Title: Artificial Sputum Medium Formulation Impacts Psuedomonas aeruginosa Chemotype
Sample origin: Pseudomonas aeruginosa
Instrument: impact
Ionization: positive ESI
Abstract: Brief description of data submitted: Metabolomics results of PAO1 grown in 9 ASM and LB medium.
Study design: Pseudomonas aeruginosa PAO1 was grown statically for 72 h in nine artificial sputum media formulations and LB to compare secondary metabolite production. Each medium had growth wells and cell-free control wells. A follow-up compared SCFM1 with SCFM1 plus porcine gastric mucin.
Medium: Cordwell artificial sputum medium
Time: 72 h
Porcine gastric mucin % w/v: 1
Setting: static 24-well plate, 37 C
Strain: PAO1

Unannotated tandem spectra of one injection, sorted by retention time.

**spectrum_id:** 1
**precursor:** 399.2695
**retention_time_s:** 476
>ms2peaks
399.2722 / 100
319.1921 / 14
311.2934 / 6
85.1023 / 5
82.0684 / 4
397.4647 / 3
353.2657 / 3
209.1253 / 3
208.2135 / 3
327.2563 / 3
163.0195 / 3
264.2687 / 3
381.3109 / 3
137.0536 / 3
305.3171 / 3
129.1035 / 3
147.1138 / 3
177.0774 / 3

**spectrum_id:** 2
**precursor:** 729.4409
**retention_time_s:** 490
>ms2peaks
729.4390 / 100
184.0724 / 73
437.3216 / 16
315.1048 / 11
531.2757 / 9
583.3798 / 8
185.0747 / 6
589.5579 / 5
438.3326 / 4
316.1057 / 4
337.2765 / 3
333.1193 / 3
239.1610 / 3
503.2519 / 3
590.5620 / 3
240.1668 / 3
589.5160 / 3
392.2893 / 3

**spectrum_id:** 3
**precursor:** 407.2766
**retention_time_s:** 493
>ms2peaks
407.2773 / 100
264.2664 / 23
184.0744 / 9
149.0212 / 7
158.0631 / 5
161.0238 / 5
216.9865 / 5
151.0062 / 5
314.1386 / 4
342.1632 / 4
121.0996 / 4
82.9450 / 4
197.0697 / 4
184.1051 / 4
220.0536 / 4
239.9937 / 4
389.2745 / 4
119.0863 / 4

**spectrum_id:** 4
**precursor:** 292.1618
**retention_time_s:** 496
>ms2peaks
159.0674 / 100
292.1604 / 23
173.0839 / 21
221.1305 / 16
256.1487 / 14
278.1456 / 12
172.0746 / 11
242.1558 / 10
163.0994 / 8
179.0823 / 8
160.0730 / 7
190.1109 / 7
255.1262 / 6
269.1416 / 6
146.0561 / 5
189.1157 / 5
177.0708 / 5
107.0862 / 5

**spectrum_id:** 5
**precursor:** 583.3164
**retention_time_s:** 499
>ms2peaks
583.3160 / 100
345.1605 / 11
322.1833 / 3
346.1640 / 2
469.2856 / 2
525.9070 / 2
581.3682 / 1
189.1129 / 1
437.2296 / 1
328.1504 / 1
511.2949 / 1
317.1251 / 1
411.2322 / 1
327.1510 / 1
260.1638 / 1
556.2916 / 1
563.3610 / 1
555.2881 / 1

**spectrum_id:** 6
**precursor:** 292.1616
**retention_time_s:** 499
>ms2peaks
159.0677 / 100
189.1160 / 12
241.1301 / 10
163.0994 / 10
173.0821 / 10
292.1627 / 9
235.1499 / 9
256.1494 / 7
185.0824 / 7
136.0782 / 6
169.0696 / 6
224.0676 / 6
221.1324 / 6
145.0549 / 5
172.0749 / 5
179.0834 / 5
205.0814 / 4
278.1497 / 4

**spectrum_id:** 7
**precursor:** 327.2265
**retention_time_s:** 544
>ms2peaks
327.2260 / 100
186.2222 / 97
85.1023 / 39
121.1030 / 31
211.1956 / 30
98.9863 / 29
135.0812 / 29
265.1021 / 28
209.0709 / 27
215.1397 / 26
255.1239 / 26
123.0407 / 25
283.2455 / 25
148.0224 / 24
268.2698 / 24
286.9886 / 24
168.0796 / 24
123.1088 / 23

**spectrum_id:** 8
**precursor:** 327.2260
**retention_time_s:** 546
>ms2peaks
284.2945 / 100
186.2198 / 99
327.2263 / 61
285.2953 / 59
98.9842 / 44
203.0907 / 28
111.0808 / 22
195.0988 / 19
113.0554 / 18
121.0112 / 18
287.1805 / 17
57.0711 / 17
94.0742 / 17
172.0414 / 17
225.1059 / 17
310.1440 / 17

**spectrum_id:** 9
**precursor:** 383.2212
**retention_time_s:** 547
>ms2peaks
383.2194 / 100
197.0804 / 47
186.0907 / 43
182.1619 / 37
182.0514 / 34
199.0969 / 32
172.0769 / 32
122.1045 / 31
95.0876 / 30
193.0501 / 30
179.1020 / 28
107.0509 / 27
227.0847 / 26
281.2983 / 26
123.0440 / 25
177.0838 / 25
177.1611 / 24
97.0644 / 23

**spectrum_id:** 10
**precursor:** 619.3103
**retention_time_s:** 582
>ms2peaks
619.3083 / 100
540.0087 / 20
617.5884 / 9
558.0149 / 8
617.4346 / 7
123.0416 / 7
475.9951 / 6
455.9827 / 6
413.9706 / 6
393.9806 / 5
139.0751 / 5
540.1049 / 5
415.9741 / 5
284.1736 / 5
523.9029 / 5
357.2478 / 4
389.1873 / 4
292.1290 / 4

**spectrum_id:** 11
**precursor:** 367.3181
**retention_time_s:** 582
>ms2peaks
367.3220 / 100
329.2430 / 91
95.0894 / 86
293.1417 / 67
306.1701 / 66
294.1370 / 59
221.0777 / 55
86.0576 / 54
181.0862 / 51
145.1026 / 48
216.1060 / 43
291.1157 / 43
209.0799 / 42

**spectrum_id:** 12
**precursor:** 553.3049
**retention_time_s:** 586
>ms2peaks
553.3041 / 100
551.6313 / 52
363.1719 / 27
551.3918 / 22
307.1095 / 15
550.6291 / 14
419.2346 / 12
382.2644 / 8
275.1178 / 6
236.1314 / 5
420.2384 / 5
299.3463 / 5
251.0492 / 4
364.1736 / 3
264.2686 / 3
282.2809 / 3
212.0978 / 3
311.3099 / 3

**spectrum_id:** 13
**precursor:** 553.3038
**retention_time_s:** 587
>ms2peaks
553.3046 / 100
551.3901 / 64
551.6309 / 34
363.1712 / 30
381.2631 / 27
363.2488 / 14
382.2652 / 11
307.1086 / 10
550.6236 / 10
260.1606 / 6
236.1272 / 6
364.1727 / 5
420.2448 / 5
383.2702 / 4
239.1608 / 4
511.2945 / 4
137.0581 / 4
308.1125 / 4

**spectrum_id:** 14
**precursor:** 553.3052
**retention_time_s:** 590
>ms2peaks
551.3910 / 100
551.6298 / 33
553.3058 / 33
381.2612 / 30
363.1737 / 14
363.2513 / 11
382.2669 / 9
364.1749 / 8
419.2337 / 7
364.2585 / 6
307.1120 / 6
251.0487 / 6
211.1288 / 5
550.6296 / 5
361.1990 / 4
409.2936 / 4
335.2178 / 4
353.2303 / 3

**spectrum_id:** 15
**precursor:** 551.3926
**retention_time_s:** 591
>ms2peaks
551.3923 / 100
381.2616 / 23
419.2332 / 22
363.1703 / 19
409.2878 / 18
307.1090 / 13
509.2844 / 12
211.1330 / 9
298.3451 / 9
392.2898 / 7
288.1952 / 7
239.1590 / 6
417.2624 / 6
156.1015 / 6
353.2280 / 6
410.2970 / 6
248.1340 / 6
391.2819 / 5

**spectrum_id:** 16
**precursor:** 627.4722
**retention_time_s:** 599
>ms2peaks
308.2568 / 100
377.2781 / 46
627.4719 / 28
309.2603 / 27
233.1889 / 15
378.2845 / 12
525.8970 / 9
102.0545 / 8
334.2383 / 5
526.8991 / 4
234.1943 / 3
379.2906 / 3
196.1310 / 2
310.2590 / 2

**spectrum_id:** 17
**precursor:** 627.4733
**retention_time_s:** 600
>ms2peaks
308.2573 / 100
377.2781 / 50
627.4728 / 30
309.2610 / 19
233.1897 / 14
525.8932 / 11
378.2810 / 9
102.0548 / 5
196.1319 / 4
526.8951 / 3
260.1633 / 3
288.1956 / 2
310.2663 / 2
234.1918 / 2
527.8950 / 2
544.8962 / 2

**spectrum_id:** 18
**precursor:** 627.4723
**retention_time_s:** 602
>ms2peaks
308.2584 / 100
377.2799 / 33
627.4718 / 29
309.2616 / 17
233.1902 / 15
378.2841 / 8
525.8936 / 8
102.0554 / 7
196.1339 / 5
526.8981 / 4
310.2638 / 3
527.8979 / 3
177.1277 / 2
334.2428 / 2

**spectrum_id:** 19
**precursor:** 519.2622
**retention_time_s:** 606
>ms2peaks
519.2623 / 100
364.1745 / 9
517.3433 / 6
419.2358 / 5
363.1698 / 5
260.1649 / 4
251.0471 / 3
251.1298 / 3
252.0482 / 3
377.3478 / 3
147.0572 / 2
443.2707 / 2
330.1654 / 2
153.0545 / 2
250.1874 / 2
307.1046 / 2
405.2050 / 2
234.1163 / 2

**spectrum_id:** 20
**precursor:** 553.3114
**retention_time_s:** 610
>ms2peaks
363.1703 / 100
307.1082 / 31
419.2360 / 29
551.6334 / 22
364.1739 / 19
308.1140 / 15
251.0441 / 15
550.6262 / 7
420.2368 / 7
475.2945 / 6
476.3026 / 5
553.3091 / 5
288.1917 / 4
473.3446 / 3
365.1795 / 3
413.3327 / 3
307.7256 / 3
551.4190 / 3

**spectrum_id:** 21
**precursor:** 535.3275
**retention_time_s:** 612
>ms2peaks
363.1707 / 100
497.2787 / 59
419.2321 / 38
307.1102 / 29
364.1750 / 26
282.2791 / 26
251.0466 / 17
420.2424 / 11
498.2835 / 11
441.2168 / 9
475.2895 / 8
299.2995 / 7
308.1075 / 5
457.3495 / 5
533.4541 / 4
112.1180 / 4
476.3031 / 3
274.1884 / 3

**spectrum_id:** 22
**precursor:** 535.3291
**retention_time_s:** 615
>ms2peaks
363.1720 / 100
497.2791 / 43
307.1086 / 35
419.2337 / 24
282.2740 / 16
364.1753 / 14
251.0458 / 14
420.2374 / 13
475.2965 / 8
299.3036 / 7
457.3477 / 7
283.2842 / 6
308.1152 / 6
498.2910 / 5
281.2922 / 5
252.0515 / 4
441.2202 / 4
476.3046 / 3

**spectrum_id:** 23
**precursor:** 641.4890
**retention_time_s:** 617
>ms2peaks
233.1890 / 100
102.0553 / 54
641.4929 / 35
334.2371 / 34
391.2969 / 30
234.1951 / 13
163.1127 / 7
392.3009 / 7
166.0997 / 6
335.2407 / 5
177.1282 / 5
133.0842 / 4
467.3820 / 4
279.1196 / 4
231.0497 / 4
268.1718 / 4
124.0890 / 3
197.0777 / 3

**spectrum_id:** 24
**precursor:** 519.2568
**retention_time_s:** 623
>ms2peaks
519.2622 / 100
364.1768 / 32
363.1721 / 22
308.1142 / 22
240.1378 / 13
307.1048 / 10
211.0867 / 9
258.1477 / 8
476.3002 / 8
420.2435 / 7
123.0401 / 7
503.4723 / 6
260.1619 / 6
421.2462 / 5
517.3702 / 5
464.3535 / 4
241.1434 / 4
432.3756 / 4

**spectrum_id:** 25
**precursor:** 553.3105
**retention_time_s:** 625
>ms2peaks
363.1720 / 100
419.2344 / 53
307.1089 / 46
251.0472 / 32
364.1737 / 24
420.2390 / 19
308.1172 / 17
551.6313 / 9
551.3781 / 7
365.1801 / 7
287.1820 / 6
288.1934 / 6
309.1169 / 6
475.2993 / 6
472.3693 / 6
471.3698 / 5
97.0585 / 4
181.0823 / 4

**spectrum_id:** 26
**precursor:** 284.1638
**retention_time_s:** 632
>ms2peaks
186.0550 / 100
175.0617 / 83
284.1672 / 60
146.0589 / 43
200.0712 / 33
198.0891 / 24
199.0638 / 22
174.0555 / 19
188.0693 / 17
216.1015 / 16
114.0905 / 14
202.0855 / 14
214.0812 / 13
115.0864 / 13
143.0730 / 13
109.0984 / 13
119.0845 / 12
134.0969 / 12

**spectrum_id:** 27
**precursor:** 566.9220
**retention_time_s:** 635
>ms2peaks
310.3098 / 100
282.2792 / 100
299.3067 / 34
281.2947 / 31
309.3285 / 25
283.2870 / 24
327.3356 / 22
311.3164 / 19
260.1658 / 15
286.1778 / 12
527.8989 / 9
312.3148 / 9
529.8994 / 9
288.1961 / 8
135.0778 / 8
289.2070 / 8
328.3488 / 7
186.2223 / 7

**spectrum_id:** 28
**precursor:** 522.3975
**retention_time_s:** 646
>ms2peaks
260.1640 / 100
261.1693 / 21
520.3811 / 4
373.1700 / 4
197.0726 / 3
223.1268 / 3
130.0877 / 3
520.4766 / 3

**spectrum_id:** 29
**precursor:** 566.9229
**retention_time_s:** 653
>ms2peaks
282.2786 / 100
310.3099 / 80
299.3069 / 40
327.3345 / 31
309.3280 / 25
283.2855 / 19
311.3114 / 16
300.3079 / 12
281.2926 / 11
525.9013 / 10
288.1927 / 10
120.0692 / 9
307.0390 / 9
93.0738 / 8
267.1207 / 7
304.1882 / 7
529.8880 / 6
168.0895 / 6

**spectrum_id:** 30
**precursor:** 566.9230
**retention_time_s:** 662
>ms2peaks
282.2780 / 100
310.3102 / 89
299.3046 / 42
327.3355 / 38
328.3392 / 20
283.2825 / 20
311.3111 / 17
281.2946 / 16
284.2915 / 9
300.3140 / 9
255.1169 / 7
529.8951 / 7
197.1158 / 7
209.0776 / 7
309.3269 / 6
260.1622 / 6
253.1033 / 6
525.8876 / 6

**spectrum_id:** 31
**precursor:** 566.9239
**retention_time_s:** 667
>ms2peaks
282.2808 / 100
310.3091 / 74
283.2842 / 38
309.3240 / 32
281.2915 / 29
300.3129 / 10
299.3078 / 10
311.3155 / 10
545.9080 / 9
525.8982 / 9
295.1148 / 7
527.8945 / 7
327.3366 / 6
135.0773 / 6
405.1870 / 6
323.1733 / 6
281.3180 / 5
110.1023 / 5

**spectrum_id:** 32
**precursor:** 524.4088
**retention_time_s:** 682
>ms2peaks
260.1641 / 100
261.1680 / 23
286.1807 / 16
522.5969 / 6
287.1861 / 5
288.1947 / 4
177.0878 / 3
295.1530 / 3
262.1685 / 3
237.1098 / 2

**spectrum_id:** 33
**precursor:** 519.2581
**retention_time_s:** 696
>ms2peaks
519.2586 / 100
431.2762 / 9
310.1271 / 8
517.3798 / 8
165.0537 / 8
290.1037 / 7
461.2299 / 6
257.1115 / 6
212.0952 / 6
333.1660 / 6
505.3210 / 6
517.2604 / 6
309.1302 / 5
312.1516 / 5

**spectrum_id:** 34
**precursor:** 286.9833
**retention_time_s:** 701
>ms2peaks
175.0629 / 100
186.0552 / 37
176.0676 / 27
202.0836 / 22
188.0735 / 22
147.0703 / 21
146.0589 / 15
187.0592 / 12
135.0847 / 11
177.1401 / 11
200.1208 / 11
186.0947 / 11
174.0502 / 9
242.1223 / 9

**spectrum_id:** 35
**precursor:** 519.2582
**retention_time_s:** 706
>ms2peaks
519.2614 / 100
150.1135 / 9
145.0226 / 9
260.1707 / 9
164.0863 / 8
195.0963 / 8
517.3339 / 7
517.3646 / 7
130.1591 / 7
444.3568 / 6
517.2551 / 6
445.3631 / 5
196.0716 / 5
356.1801 / 5
209.0775 / 5
286.1803 / 5
211.0900 / 5
255.1187 / 5

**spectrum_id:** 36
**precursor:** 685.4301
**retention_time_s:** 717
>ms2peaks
685.4323 / 100
224.1446 / 2
371.1708 / 2
683.4643 / 2
165.0533 / 2
399.1904 / 2

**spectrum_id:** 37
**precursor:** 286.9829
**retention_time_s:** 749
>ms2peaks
175.0608 / 100
188.0701 / 51
147.0642 / 35
187.0573 / 32
186.0533 / 29
146.0634 / 27
240.2264 / 18
174.0850 / 17
243.1363 / 16
240.1729 / 16
99.1158 / 15
228.1477 / 15
198.0936 / 14

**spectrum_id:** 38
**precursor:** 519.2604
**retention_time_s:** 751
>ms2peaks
519.2609 / 100
517.2654 / 4
209.0818 / 4
391.2812 / 4
383.2192 / 3
223.0893 / 3
279.1189 / 3
214.1801 / 2
205.1217 / 2
101.0709 / 2
315.1213 / 2
200.9785 / 2
386.1894 / 2
138.0686 / 2
351.1202 / 2
439.2741 / 2
183.0596 / 2
289.1364 / 2

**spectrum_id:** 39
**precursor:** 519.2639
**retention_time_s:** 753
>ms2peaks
519.2634 / 100
351.2150 / 3
233.0744 / 3
517.4309 / 2
237.1131 / 2
178.0977 / 2
463.2705 / 2
517.2882 / 2
440.9640 / 1
165.0854 / 1
197.0795 / 1
250.1106 / 1
329.1488 / 1
253.1097 / 1
271.1243 / 1
288.1937 / 1
321.1631 / 1
387.2037 / 1

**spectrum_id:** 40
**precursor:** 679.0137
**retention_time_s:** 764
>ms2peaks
268.9973 / 100
186.9941 / 45
433.0053 / 17
104.9920 / 14
270.0016 / 8
351.0005 / 6
515.0098 / 3
187.9979 / 3
271.0023 / 2

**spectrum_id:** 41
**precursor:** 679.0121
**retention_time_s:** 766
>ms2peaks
268.9962 / 100
186.9939 / 52
433.0031 / 15
104.9921 / 10
270.0022 / 9
350.9990 / 6

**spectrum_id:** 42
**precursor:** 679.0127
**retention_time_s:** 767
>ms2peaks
268.9972 / 100
186.9941 / 47
433.0060 / 17
104.9922 / 13
351.0021 / 7
270.0015 / 6
434.0087 / 3
187.9964 / 2

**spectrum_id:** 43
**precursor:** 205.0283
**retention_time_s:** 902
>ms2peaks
145.0069 / 100
101.0184 / 45
163.0196 / 20
102.9966 / 16
102.9694 / 9
102.0258 / 8
104.9951 / 7
164.0322 / 7
132.9978 / 7
105.9558 / 6
92.9553 / 6
146.0199 / 6
113.1189 / 6
98.9520 / 5

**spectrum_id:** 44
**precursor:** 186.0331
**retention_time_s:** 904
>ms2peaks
145.0080 / 100
102.9970 / 60
101.0183 / 50
163.0181 / 28
104.9933 / 27
121.0093 / 22
146.0215 / 17
112.0083 / 13
132.9997 / 13
102.0149 / 12
151.9808 / 10
104.0010 / 8
93.0449 / 7
70.0651 / 7
119.0307 / 6
138.9587 / 6
130.9993 / 6
142.9527 / 6

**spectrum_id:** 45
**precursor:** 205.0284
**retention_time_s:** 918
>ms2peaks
145.0081 / 100
101.0182 / 18
102.9973 / 15
146.0098 / 9
163.0195 / 9
170.0551 / 6
147.0209 / 6
133.0816 / 6
133.0505 / 5
146.0602 / 5
102.9666 / 5
78.9511 / 5
121.0061 / 5
138.0563 / 5
150.9483 / 4
141.0130 / 4
104.9925 / 4
108.9949 / 4

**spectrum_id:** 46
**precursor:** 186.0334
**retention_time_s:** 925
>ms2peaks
145.0070 / 100
102.9962 / 77
101.0171 / 35
132.9989 / 25
121.0083 / 21
104.9933 / 17
163.0152 / 13
98.9596 / 7
148.9836 / 7
123.0040 / 6
145.0278 / 6
131.0047 / 6
104.0011 / 6
131.0589 / 5
164.0283 / 5
